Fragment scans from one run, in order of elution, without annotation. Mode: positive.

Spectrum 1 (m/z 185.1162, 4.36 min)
(185.1158,100%);(163.1154,55%);(181.9515,47%);(143.9178,41%);(98.9722,40%);(161.9748,40%);(160.9687,35%);(97.9694,32%);(164.9876,26%);(145.1063,25%);(154.9458,22%);(159.0043,21%);(141.9604,21%);(162.9063,21%);(127.0774,20%);(113.9604,20%);(143.9605,20%);(170.0112,19%);(128.9487,18%);(159.9671,18%);(77.0388,17%);(127.1126,16%)

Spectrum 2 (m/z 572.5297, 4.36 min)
(526.4995,100%);(527.0013,37%);(187.9973,21%);(211.0840,20%);(178.9692,19%);(448.0974,18%);(508.4409,18%);(414.2020,18%);(545.9542,17%);(468.3082,16%);(315.0124,16%);(172.9893,16%);(252.9469,16%);(408.4664,15%);(436.8146,15%);(236.9377,15%);(490.4121,15%);(565.9620,15%);(389.8878,15%);(399.1022,15%);(476.8782,15%);(194.0335,14%)

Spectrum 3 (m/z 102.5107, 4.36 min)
(88.0247,100%);(97.0300,38%);(79.0192,37%);(91.0026,6%);(101.0048,6%);(98.0337,2%);(100.0374,2%);(89.0233,2%);(81.9984,2%);(100.0055,2%)

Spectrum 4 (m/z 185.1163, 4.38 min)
(185.1151,100%);(163.1155,32%);(145.1037,20%);(98.9726,20%);(142.9608,20%);(160.9655,17%);(159.9730,15%);(84.9619,15%);(143.9187,14%);(124.0277,11%);(161.9720,11%);(97.9686,11%);(134.0489,11%);(139.0786,10%);(172.9715,9%);(77.0057,8%);(154.0419,8%);(141.9460,7%);(86.0037,7%);(125.0474,7%);(143.0750,7%);(100.9338,7%)

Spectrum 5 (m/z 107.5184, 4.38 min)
(93.0213,100%);(86.0067,43%);(77.9998,11%);(100.0289,9%);(99.9498,8%);(104.0361,8%);(84.0171,8%);(95.0133,7%);(89.9079,5%);(77.0009,5%);(82.9814,5%);(87.0054,5%)

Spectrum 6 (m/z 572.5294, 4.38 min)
(526.5049,100%);(527.0049,63%);(223.0523,22%);(329.0168,20%);(416.3466,20%);(100.9947,19%);(278.9363,19%);(309.9551,17%);(339.0871,16%);(485.9511,15%);(107.0751,15%);(167.8626,15%);(522.7613,15%);(196.0319,14%);(310.0201,14%);(227.9417,13%);(89.0633,12%);(186.0052,12%);(397.8977,12%);(164.9823,12%);(185.9497,12%);(520.8483,12%)

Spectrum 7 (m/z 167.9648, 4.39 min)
(84.9610,100%);(109.0647,77%);(125.9862,23%);(105.9658,19%);(149.9569,18%);(162.0121,18%);(85.9654,14%);(107.0900,11%);(149.0086,10%);(143.9964,9%);(126.9982,9%);(156.0606,8%);(102.9712,8%);(124.9683,8%);(164.0054,8%);(127.0715,7%);(133.0432,7%);(137.0620,7%);(97.9715,7%);(107.9608,7%);(123.0171,7%);(125.1057,7%)

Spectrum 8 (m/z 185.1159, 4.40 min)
(185.1154,100%);(141.9594,16%);(143.9210,16%);(163.1183,14%);(161.9755,12%);(127.0975,11%);(143.9595,9%);(160.9774,8%);(118.9438,8%);(109.0666,8%);(169.0877,8%);(165.0584,8%);(159.9785,8%);(145.1061,7%);(163.9445,7%);(181.9550,7%);(117.9798,7%);(167.1086,7%);(131.9742,6%);(110.9568,6%);(113.9638,6%);(140.9793,6%)

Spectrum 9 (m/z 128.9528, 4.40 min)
(128.9510,100%);(83.0912,33%);(93.0230,32%);(112.0497,25%);(78.9975,24%);(108.0084,22%);(105.0127,21%);(88.9088,19%);(100.9898,17%);(121.9665,16%);(110.0321,15%);(118.9674,13%);(88.9327,11%)

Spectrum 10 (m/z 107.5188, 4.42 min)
(93.0229,100%);(84.0184,40%);(77.0029,39%);(86.0071,24%);(95.0188,22%);(96.0111,19%);(96.0496,16%);(82.9822,16%);(79.9441,14%);(88.9336,13%)

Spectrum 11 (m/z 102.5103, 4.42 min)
(88.0246,100%);(79.0197,54%);(97.0299,40%);(91.0034,5%);(87.0055,3%);(89.0240,2%);(93.0215,2%)

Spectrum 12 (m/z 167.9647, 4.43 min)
(84.9609,100%);(125.9869,21%);(109.0657,17%);(124.9735,10%);(143.9991,9%);(162.0139,8%);(146.0684,7%);(149.9526,6%);(151.1006,6%);(156.0481,6%);(105.9597,6%);(102.9687,6%);(135.0301,6%);(148.0643,6%);(151.0739,5%);(123.9563,5%);(164.9807,5%);(111.0509,5%);(147.0666,5%);(111.0829,5%);(89.0636,4%);(129.0171,4%)

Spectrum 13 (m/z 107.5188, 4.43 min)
(93.0205,100%);(84.0164,89%);(95.0149,49%);(86.0060,33%);(87.0058,27%);(105.0178,21%);(88.9683,18%);(88.9319,16%);(96.0095,15%);(94.0231,14%);(102.0249,13%);(77.0019,11%);(98.0152,10%);(82.9804,8%)

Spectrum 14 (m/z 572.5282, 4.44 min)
(526.5070,100%);(527.0150,49%);(250.0182,24%);(381.9792,19%);(527.1605,19%);(301.0625,19%);(501.3330,17%);(149.0079,15%);(304.8727,15%);(470.8013,15%);(466.3791,14%);(475.3445,14%);(440.4832,14%);(478.8694,14%);(391.3931,13%);(132.9690,12%);(155.9816,12%);(229.0522,12%);(535.5142,12%);(543.5012,12%);(232.8498,12%);(164.9816,11%)

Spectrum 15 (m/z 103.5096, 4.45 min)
(88.0243,100%);(92.0016,64%);(97.0315,36%);(91.0047,32%);(90.0228,31%);(79.0213,30%);(102.0062,25%);(100.0071,21%);(81.0179,17%);(91.0319,17%);(85.0300,6%)

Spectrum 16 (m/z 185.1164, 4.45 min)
(185.1176,100%);(142.9610,73%);(163.1152,52%);(160.9763,46%);(159.9706,45%);(146.9716,38%);(114.9559,30%);(142.9224,29%);(143.9173,28%);(163.9457,26%);(105.9374,26%);(145.1069,25%);(177.9757,25%);(117.9360,24%);(145.9334,23%);(180.0874,22%);(89.0458,21%);(161.9678,21%);(181.1297,21%);(141.9592,20%);(144.0500,20%);(128.9850,20%)

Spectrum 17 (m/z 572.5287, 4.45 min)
(526.5043,100%);(527.0048,43%);(250.9171,19%);(400.8940,19%);(489.3585,19%);(527.5044,19%);(146.0426,19%);(188.0172,18%);(339.9396,17%);(531.3201,16%);(543.4929,16%);(548.4949,16%);(95.0861,16%);(162.9921,16%);(141.9833,15%);(354.1959,15%);(521.4164,15%);(570.3137,15%);(305.9174,15%);(131.0037,15%);(427.9001,15%);(179.1083,14%)

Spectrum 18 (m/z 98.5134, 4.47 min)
(87.0051,100%);(96.0108,63%);(77.9991,14%);(88.0061,5%);(95.0152,3%);(88.0247,3%);(82.9987,3%);(90.9471,3%);(96.0478,3%)

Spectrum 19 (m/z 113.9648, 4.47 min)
(113.9649,100%);(91.0024,38%);(90.9488,26%);(100.0078,25%);(92.0015,23%);(100.9443,9%);(81.9967,8%);(103.0146,7%);(101.0061,5%);(86.0615,3%);(105.0151,3%);(109.0134,2%);(97.9688,2%);(108.9577,2%)

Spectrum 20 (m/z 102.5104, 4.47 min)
(88.0245,100%);(79.0194,64%);(97.0296,50%)

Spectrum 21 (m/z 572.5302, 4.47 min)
(526.5047,100%);(543.4790,15%);(131.0007,15%);(289.0963,11%);(440.3903,11%);(345.2986,10%);(379.0364,10%);(389.9031,10%);(186.8773,10%);(385.0139,9%);(399.8782,9%);(377.9638,9%);(218.9288,9%);(389.9923,9%);(236.9280,9%);(114.9591,8%);(229.9073,8%);(252.9611,8%);(374.8822,8%);(164.9849,8%);(170.9418,8%);(208.8691,8%)

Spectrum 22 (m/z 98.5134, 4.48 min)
(87.0055,100%);(96.0104,58%);(78.0010,17%);(97.0119,11%);(88.0047,7%);(95.0102,5%);(90.0138,3%);(96.0806,3%);(86.0091,2%)

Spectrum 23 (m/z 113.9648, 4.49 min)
(113.9650,100%);(91.0035,40%);(90.9476,25%);(92.0004,16%);(108.9581,7%);(100.9456,7%);(100.0087,6%);(103.0120,5%);(102.0214,4%);(82.9970,4%);(87.0061,4%);(85.0042,3%);(90.0018,3%);(102.9673,2%);(97.9692,2%);(81.9951,2%);(91.9516,2%)

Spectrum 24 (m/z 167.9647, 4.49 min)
(84.9606,100%);(109.0678,27%);(143.9942,21%);(125.9889,19%);(149.0173,13%);(127.1163,11%);(151.9453,11%);(124.0501,10%);(90.9017,9%);(112.0780,9%);(137.9971,9%);(144.9990,9%);(116.9620,8%);(115.0171,8%);(105.9608,8%);(111.0413,8%);(120.9828,8%);(107.0873,7%);(150.9874,7%);(123.0794,7%);(149.9500,7%);(102.9727,7%)

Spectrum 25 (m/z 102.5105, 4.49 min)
(88.0247,100%);(79.0195,67%);(97.0290,49%);(90.0176,4%);(98.0295,3%);(90.9921,3%);(79.9954,2%);(93.0356,2%)

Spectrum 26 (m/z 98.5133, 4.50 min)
(87.0053,100%);(96.0104,47%);(78.0009,16%);(97.0099,4%);(88.0040,2%);(95.0222,2%)

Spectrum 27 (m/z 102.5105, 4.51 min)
(88.0244,100%);(97.0302,58%);(79.0188,49%);(82.9955,2%)

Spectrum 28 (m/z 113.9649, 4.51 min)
(113.9660,100%);(91.0023,39%);(90.9498,23%);(100.0087,16%);(101.0062,9%);(108.9595,8%);(91.9991,6%);(100.9425,4%);(86.9965,4%);(81.9957,4%);(95.0200,4%);(97.9695,3%);(109.0136,3%);(108.9429,3%);(110.9818,3%);(107.9404,2%);(101.9414,2%)

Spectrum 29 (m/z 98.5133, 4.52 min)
(87.0052,100%);(96.0102,95%);(77.9991,36%);(97.0105,10%);(95.0135,6%);(82.9971,5%);(88.0052,5%);(89.0024,4%);(86.0056,4%);(82.0010,3%);(90.9987,2%);(89.9396,2%);(95.9659,2%);(84.9275,2%);(96.0405,2%)

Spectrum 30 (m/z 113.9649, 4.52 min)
(113.9651,100%);(91.0026,55%);(90.9486,35%);(92.0011,30%);(100.0066,19%);(101.0055,8%);(82.9957,8%);(81.9989,8%);(103.0124,8%);(104.0123,8%);(108.9585,6%);(87.0051,5%);(95.0062,4%);(102.0041,4%);(111.0222,3%);(80.9325,3%);(111.9755,3%);(90.0018,3%);(92.9989,3%);(97.9544,2%);(100.9435,2%);(79.0533,1%)

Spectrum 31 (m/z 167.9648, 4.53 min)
(84.9612,100%);(105.9644,25%);(143.9991,23%);(109.0668,21%);(149.9515,20%);(151.0989,16%);(125.9873,15%);(102.9706,13%);(167.9632,11%);(126.9365,11%);(110.9612,9%);(106.0372,9%);(120.9825,9%);(85.9551,8%);(118.9470,8%);(141.0380,7%);(141.9792,7%);(90.9479,7%);(130.0589,7%);(136.0652,7%);(156.0571,7%);(129.9361,7%)

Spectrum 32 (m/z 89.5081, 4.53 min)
(87.0057,100%);(78.0002,21%);(86.0060,6%);(88.0054,5%);(77.0019,5%);(82.9961,3%)

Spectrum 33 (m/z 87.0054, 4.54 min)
(84.0168,100%);(87.0075,85%)

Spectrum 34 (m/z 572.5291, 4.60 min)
(526.5036,100%);(130.9993,28%);(527.0027,26%);(438.9204,26%);(188.0000,25%);(164.9859,22%);(329.1867,17%);(419.8839,16%);(149.0129,16%);(543.0490,15%);(226.8671,15%);(441.8904,15%);(182.9625,14%);(98.9750,14%);(169.8750,14%);(262.0114,14%);(480.4326,14%);(285.9205,13%);(320.9550,13%);(387.1762,13%);(470.9349,13%);(471.4869,13%)

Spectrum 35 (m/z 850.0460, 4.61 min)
(808.0027,100%);(850.0474,26%);(809.0056,24%);(412.0419,9%);(692.8237,8%);(700.8073,8%);(361.2010,8%);(623.0281,7%);(514.4481,7%);(248.9156,7%);(591.1263,6%);(642.8448,6%);(675.9745,6%);(799.7610,6%);(810.0095,6%);(155.9453,6%);(359.9522,6%);(729.7432,6%);(666.8090,5%);(506.4746,5%);(233.0760,5%);(707.7194,5%)

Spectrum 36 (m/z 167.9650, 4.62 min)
(84.9609,100%);(105.9644,24%);(143.9973,22%);(125.9841,17%);(109.0652,16%);(146.0396,13%);(145.9644,11%);(93.0642,11%);(144.0152,10%);(100.9949,10%);(111.0826,10%);(149.0137,9%);(165.0695,9%);(79.0567,8%);(97.0745,8%);(111.0468,8%);(156.0647,8%);(84.9384,8%);(95.0835,8%);(127.9477,8%);(167.9630,8%);(114.0152,7%)

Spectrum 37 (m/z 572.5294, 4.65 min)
(526.5038,100%);(543.4948,28%);(527.0074,26%);(451.3313,25%);(300.9384,18%);(372.4187,18%);(517.7450,18%);(131.0062,17%);(432.8571,17%);(362.7971,17%);(116.9755,17%);(273.0005,17%);(556.0157,16%);(299.9289,16%);(84.0881,15%);(319.9319,15%);(358.9253,15%);(275.1157,15%);(95.0500,14%);(229.8912,14%);(329.9877,14%);(473.5804,14%)

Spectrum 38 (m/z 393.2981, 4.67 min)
(393.2986,100%);(347.1884,18%);(149.0606,11%);(198.9491,10%);(327.1608,10%);(321.9534,10%);(361.9399,10%);(208.9236,9%);(238.9314,9%);(360.0079,9%);(227.0462,9%);(171.9873,8%);(207.0484,8%);(364.0084,8%);(261.0211,8%);(282.0967,8%);(340.8844,8%);(165.1286,7%);(376.9010,7%);(226.0609,7%);(227.9501,7%);(290.8311,7%)

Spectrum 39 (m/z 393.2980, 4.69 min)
(393.2964,100%);(329.1778,22%);(259.0340,12%);(206.8831,10%);(167.0278,9%);(269.1354,9%);(238.9655,9%);(297.9909,9%);(360.0023,9%);(318.0401,8%);(193.0614,8%);(371.8415,8%);(100.9716,8%);(266.9465,7%);(328.9238,7%);(330.9559,7%);(350.1024,7%);(197.9879,7%);(262.9834,7%);(322.9657,7%);(166.9827,7%);(209.0279,7%)

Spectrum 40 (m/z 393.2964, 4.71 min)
(393.2953,100%);(192.0288,20%);(298.9589,17%);(317.0884,15%);(214.9796,15%);(339.2378,15%);(238.9059,14%);(322.0811,14%);(357.4051,14%);(211.0611,13%);(196.0550,12%);(261.9172,12%);(344.0021,12%);(329.1729,12%);(348.8118,12%);(148.9632,12%);(267.1072,11%);(271.0907,11%);(359.9836,11%);(169.9451,11%);(177.9996,11%);(249.9397,11%)

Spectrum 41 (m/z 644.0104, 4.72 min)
(641.0031,100%);(444.9873,92%);(212.1545,89%);(484.8118,76%);(335.8271,68%);(590.0762,65%);(224.9109,64%);(544.5248,62%);(137.0847,61%);(609.8773,61%);(255.1957,60%);(281.0462,57%);(569.8841,57%);(221.1286,55%);(596.8790,55%);(330.0096,54%);(531.8440,54%);(389.0332,53%);(229.0114,50%);(248.9014,50%);(396.0076,50%);(421.2141,49%)

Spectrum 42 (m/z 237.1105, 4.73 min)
(237.1117,100%);(123.0425,71%);(195.0150,31%);(85.0292,24%);(131.0016,24%);(167.9668,23%);(164.0391,18%);(177.0049,18%);(172.9479,16%);(199.0334,14%);(149.0137,14%);(84.9613,14%);(190.9374,13%);(153.9964,12%);(137.0555,11%);(172.9952,11%);(213.9235,11%);(207.0641,11%);(214.9149,11%);(133.1054,10%);(141.9957,10%);(183.0554,10%)

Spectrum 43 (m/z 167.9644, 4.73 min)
(84.9623,100%);(125.9879,45%);(105.9647,32%);(143.9984,24%);(123.0793,20%);(131.0054,17%);(145.0541,14%);(162.0103,14%);(149.0132,13%);(86.9805,13%);(145.9746,13%);(123.9525,13%);(126.9788,12%);(125.0531,12%);(145.0172,12%);(122.0391,11%);(100.9710,10%);(124.9677,9%);(139.0056,9%);(153.0249,9%);(120.9979,9%);(149.0956,9%)

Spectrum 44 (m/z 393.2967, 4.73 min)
(393.2968,100%);(213.0004,12%);(310.3865,10%);(229.0729,10%);(136.0442,9%);(232.9849,9%);(315.9962,9%);(253.1451,8%);(329.1941,8%);(381.9987,8%);(391.2492,8%);(279.1049,8%);(158.0211,8%);(342.1794,8%);(352.9579,7%);(371.4017,7%);(95.0064,7%);(191.0026,7%);(244.1629,7%);(352.0771,7%);(139.0081,7%);(195.1073,7%)

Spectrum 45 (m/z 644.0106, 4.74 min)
(644.0151,100%);(391.9326,22%);(421.0092,18%);(460.7691,17%);(516.1525,17%);(578.5431,16%);(573.5413,15%);(178.0934,14%);(177.0167,14%);(278.1550,14%);(411.3072,14%);(210.9634,13%);(226.1581,13%);(478.3011,13%);(553.0072,13%);(175.0259,12%);(482.3950,12%);(601.8566,12%);(626.7419,12%);(254.9268,11%);(303.9337,11%);(473.3709,11%)

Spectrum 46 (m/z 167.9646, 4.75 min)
(84.9610,100%);(143.9950,43%);(105.9639,29%);(125.9845,27%);(156.0663,17%);(149.9536,15%);(145.9718,14%);(107.9592,11%);(124.0468,11%);(131.0029,11%);(144.0176,10%);(165.0679,10%);(114.0182,10%);(105.0670,9%);(126.0660,9%);(145.0531,9%);(140.9754,9%);(102.9686,9%);(94.0717,8%);(158.9702,8%);(99.0827,8%);(162.0072,8%)

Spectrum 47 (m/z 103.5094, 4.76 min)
(88.0244,100%);(100.0358,46%);(81.0147,45%);(79.0190,42%);(97.0288,23%);(84.9623,20%);(88.9924,18%);(89.9675,16%);(100.0064,16%);(102.0046,16%);(82.9954,14%);(92.0051,13%)

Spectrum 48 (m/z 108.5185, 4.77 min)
(87.0056,100%);(96.0107,76%);(86.0071,25%);(77.9995,23%);(95.0123,18%);(105.0148,17%);(98.0188,10%);(104.0158,8%);(81.9404,7%);(77.0010,4%);(96.9997,4%);(97.9544,4%);(82.9994,3%);(99.9490,3%);(106.9896,3%);(88.0081,3%);(90.9498,3%);(79.0568,2%)

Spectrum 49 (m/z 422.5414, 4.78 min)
(131.0026,100%);(377.0115,98%);(149.0177,81%);(298.8075,79%);(328.9265,75%);(123.0496,69%);(244.9442,66%);(191.1188,64%);(298.1366,64%);(112.9923,61%);(331.0179,61%);(373.9579,60%);(135.0815,58%);(397.0304,58%);(357.9484,57%);(202.9818,55%);(226.9852,55%);(243.0552,54%);(244.9708,54%);(303.8649,54%);(156.9818,51%);(177.9116,51%)

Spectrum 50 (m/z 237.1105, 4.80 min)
(237.1121,100%);(123.0429,31%);(177.9901,15%);(195.0249,13%);(233.2052,12%);(196.9483,12%);(201.1223,12%);(149.0679,10%);(195.9050,10%);(200.9785,9%);(150.9798,9%);(203.0731,9%);(112.9906,9%);(191.9767,9%);(149.0129,9%);(165.0612,9%);(185.9229,8%);(194.9025,8%);(131.0522,8%);(130.9993,8%);(213.0427,8%);(213.9562,8%)

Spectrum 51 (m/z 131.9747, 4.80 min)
(121.9665,100%);(122.0212,67%);(90.9019,42%);(112.0285,28%);(103.9485,26%);(107.9531,24%);(123.9646,21%);(108.0104,17%);(112.0096,15%);(120.0244,15%);(111.0258,15%);(86.0999,13%);(116.9276,13%);(114.9341,13%);(84.0165,13%);(101.9455,11%);(89.9417,11%);(130.1580,10%);(104.0089,10%);(85.9462,10%);(113.9558,10%);(106.9691,10%)

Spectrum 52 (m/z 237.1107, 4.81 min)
(237.1124,100%);(123.0442,17%);(164.9891,13%);(214.9169,12%);(195.0188,10%);(121.1008,9%);(196.0208,8%);(215.0348,7%);(231.1003,7%);(177.1414,6%);(202.1467,6%);(133.0689,6%);(196.9947,6%);(165.0624,6%);(151.0789,5%);(160.0561,5%);(102.0053,5%);(213.9961,5%);(155.9710,5%);(193.9931,5%);(151.9218,5%);(185.9303,5%)

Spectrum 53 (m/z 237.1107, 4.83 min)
(237.1117,100%);(123.0426,52%);(177.0104,33%);(135.9081,10%);(116.9654,9%);(194.9032,9%);(195.0178,9%);(209.0362,9%);(225.9403,9%);(172.9452,8%);(199.0318,8%);(196.9093,8%);(165.0909,8%);(101.0628,8%);(99.0445,7%);(115.0579,7%);(176.0094,7%);(113.9444,6%);(177.0902,6%);(202.9302,6%);(144.9933,6%);(163.1202,6%)

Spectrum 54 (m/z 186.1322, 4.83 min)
(163.1167,100%);(164.9849,71%);(163.9398,70%);(181.1251,63%);(186.1308,49%);(127.0935,45%);(161.9699,43%);(109.0626,41%);(128.9533,38%);(143.9193,38%);(143.9627,32%);(118.9441,31%);(164.1132,26%);(145.1044,24%);(131.9787,21%);(157.9904,19%);(99.0635,17%);(114.9660,15%);(158.0168,15%);(168.0539,15%);(128.1484,14%);(117.9803,14%)

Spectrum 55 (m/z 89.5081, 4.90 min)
(87.0054,100%);(77.9999,8%);(86.0076,5%);(82.9970,3%)

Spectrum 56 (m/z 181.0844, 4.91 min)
(141.9598,100%);(159.9719,99%);(97.9709,48%);(113.9647,47%);(181.0838,30%);(139.9244,26%);(140.9532,26%);(131.9775,21%);(164.9869,20%);(155.9762,18%);(157.9757,16%);(123.0811,12%);(111.9704,11%);(141.9229,10%);(106.9410,8%);(163.0205,8%);(177.9531,7%);(164.9166,7%);(153.0062,7%);(142.0312,6%);(146.0261,6%);(124.0005,6%)

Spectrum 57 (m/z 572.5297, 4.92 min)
(526.5076,100%);(164.9876,26%);(188.0018,25%);(131.0046,20%);(408.0080,20%);(495.1313,19%);(442.8138,19%);(413.4049,18%);(456.8334,17%);(282.0724,16%);(431.3701,16%);(96.0126,16%);(331.1051,16%);(364.9070,14%);(395.9800,14%);(259.0195,14%);(316.0562,14%);(378.6910,14%);(317.3397,13%);(167.0226,13%);(491.3780,13%);(205.9695,12%)

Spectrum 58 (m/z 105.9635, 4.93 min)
(93.0213,100%);(84.0166,21%);(89.0024,10%);(96.8856,10%);(75.0092,9%);(100.9951,9%);(80.9392,7%);(93.1177,3%)

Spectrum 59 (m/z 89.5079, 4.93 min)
(87.0052,100%);(78.0004,8%);(86.0071,5%)

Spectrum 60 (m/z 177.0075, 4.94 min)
(131.0058,100%);(149.0139,74%);(177.0063,63%);(167.0226,35%);(140.0418,20%);(161.9850,18%);(150.0155,17%);(158.9642,17%);(135.9324,15%);(152.0447,15%);(100.0477,15%);(165.0870,15%);(121.0346,14%);(114.9663,14%);(158.0459,14%);(97.0667,13%);(142.0891,13%);(174.9677,13%);(137.0160,12%);(153.9369,12%);(132.0260,12%);(159.9689,12%)

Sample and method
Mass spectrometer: maXis 4G
Study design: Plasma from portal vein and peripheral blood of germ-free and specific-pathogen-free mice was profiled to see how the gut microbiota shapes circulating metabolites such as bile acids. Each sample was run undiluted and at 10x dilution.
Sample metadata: run type: blank
Study: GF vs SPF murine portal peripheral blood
